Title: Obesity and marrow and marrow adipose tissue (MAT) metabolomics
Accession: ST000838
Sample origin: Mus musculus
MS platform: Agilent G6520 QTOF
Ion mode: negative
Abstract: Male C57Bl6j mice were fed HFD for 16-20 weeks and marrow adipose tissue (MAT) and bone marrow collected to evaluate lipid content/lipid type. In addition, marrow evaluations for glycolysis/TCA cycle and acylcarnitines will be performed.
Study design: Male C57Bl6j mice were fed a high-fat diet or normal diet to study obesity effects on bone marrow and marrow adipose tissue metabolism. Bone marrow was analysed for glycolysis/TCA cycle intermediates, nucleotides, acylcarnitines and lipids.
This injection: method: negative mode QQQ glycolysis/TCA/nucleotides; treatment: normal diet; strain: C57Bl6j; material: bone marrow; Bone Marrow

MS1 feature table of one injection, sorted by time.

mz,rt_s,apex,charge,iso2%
247.042,1531,1.4e3,-,-
306.076,1531,1.1e3,-,-
59.014,1544,4.5e3,-,-
370.870,1544,1.5e3,-,-
364.891,1550,2.6e3,1,-
335.904,1552,1.0e3,-,-
311.907,1552,1.0e3,-,-
174.956,1555,1.3e3,-,-
234.921,1559,1.2e3,-,-
154.948,1561,4.4e3,-,-
461.274,1561,1.0e3,-,-
59.014,1562,3.1e3,-,-
306.078,1564,1.2e3,-,-
370.871,1569,1.3e3,-,-
234.924,1573,2.1e3,-,-
174.955,1573,1.3e3,-,-
461.266,1580,1.0e3,-,-
336.901,1586,3.4e3,-,-
288.911,1586,3.2e3,-,-
175.044,1586,3.0e3,-,-
292.893,1586,2.4e3,-,-
258.923,1586,2.3e3,-,-
233.926,1586,2.1e3,-,-
310.904,1586,2.0e3,-,-
396.867,1586,1.8e3,-,-
366.889,1586,1.3e3,-,-
312.909,1587,2.0e3,-,-
247.042,1594,1.2e3,-,-
59.015,1621,3.2e3,-,-
489.284,1623,1.3e3,-,-
59.015,1634,2.5e3,-,-
407.282,1643,1.0e3,-,-
311.172,1645,1.2e3,-,-
256.238,1649,1.4e3,-,-
249.033,1653,1.1e3,-,-
59.014,1655,2.6e3,-,-
292.895,1657,1.1e3,-,-
487.285,1665,3.1e3,-,-
461.271,1665,2.4e3,1,49
488.286,1668,1.1e3,-,-
489.284,1669,1.4e3,-,-
433.298,1672,1.3e3,-,-
256.239,1674,1.2e3,-,-
207.070,1678,1.5e3,-,-
503.279,1680,1.3e3,-,-
160.842,1683,1.0e3,-,-
463.267,1688,1.2e3,-,-
59.014,1695,2.6e3,-,-
336.900,1699,1.4e3,-,-
207.070,1702,1.7e3,-,-
287.912,1704,1.1e3,-,-
312.908,1716,1.1e3,-,-
59.015,1738,1.9e3,-,-
59.015,1749,2.7e3,-,-
292.894,1757,2.5e3,-,-
503.278,1757,1.2e3,-,-
488.283,1757,1.2e3,-,-
470.258,1757,1.1e3,-,-
433.297,1757,1.1e3,-,-
268.903,1759,1.2e3,-,-
227.202,1762,1.0e3,-,-
258.923,1763,1.9e3,1,-
253.218,1765,1.0e3,-,-
174.956,1767,1.4e3,-,-
345.092,1770,1.5e3,-,-
421.223,1770,1.1e3,-,-
279.235,1774,1.2e3,-,-
489.281,1777,1.7e3,-,-
227.204,1779,1.1e3,-,-
336.900,1780,1.9e3,-,-
173.959,1780,1.1e3,-,-
249.033,1784,2.6e3,-,-
489.279,1790,1.5e3,1,-
366.892,1799,1.2e3,-,-
311.171,1802,1.1e3,-,-
396.867,1807,1.0e3,-,-
59.015,1808,1.9e3,-,-
253.217,1808,1.1e3,-,-
345.092,1809,1.6e3,-,-
421.228,1811,1.4e3,-,-
327.019,1828,1.2e3,-,-
503.276,1831,1.0e3,-,-
370.872,1838,1.0e3,-,-
366.889,1840,1.5e3,-,-
227.202,1851,1.0e3,-,-
312.908,1853,1.7e3,1,-
59.015,1890,1.7e3,-,-
176.046,1895,1.2e3,-,-
160.843,1895,1.1e3,-,-
119.033,1901,1.0e3,-,-
227.203,1910,1.3e3,-,-
366.888,1914,1.5e3,-,-
289.910,1914,1.1e3,-,-
312.909,1916,1.6e3,-,-
174.956,1917,1.0e3,-,-
489.277,1920,1.0e3,-,-
274.054,1924,1.4e3,-,-
249.976,1925,1.2e3,-,-
345.092,1927,1.4e3,-,-
287.913,1928,2.2e3,-,-
227.204,1948,1.0e3,-,-
366.887,1964,1.3e3,-,-
345.090,1970,1.1e3,-,-
366.889,1974,1.4e3,-,-
274.054,1976,1.2e3,-,-
268.904,1991,1.1e3,-,-
162.840,1999,1.0e3,-,-
227.203,2037,1.2e3,-,-
232.998,2052,1.5e3,-,-
327.022,2058,1.1e3,-,-
160.843,2069,1.0e3,-,-
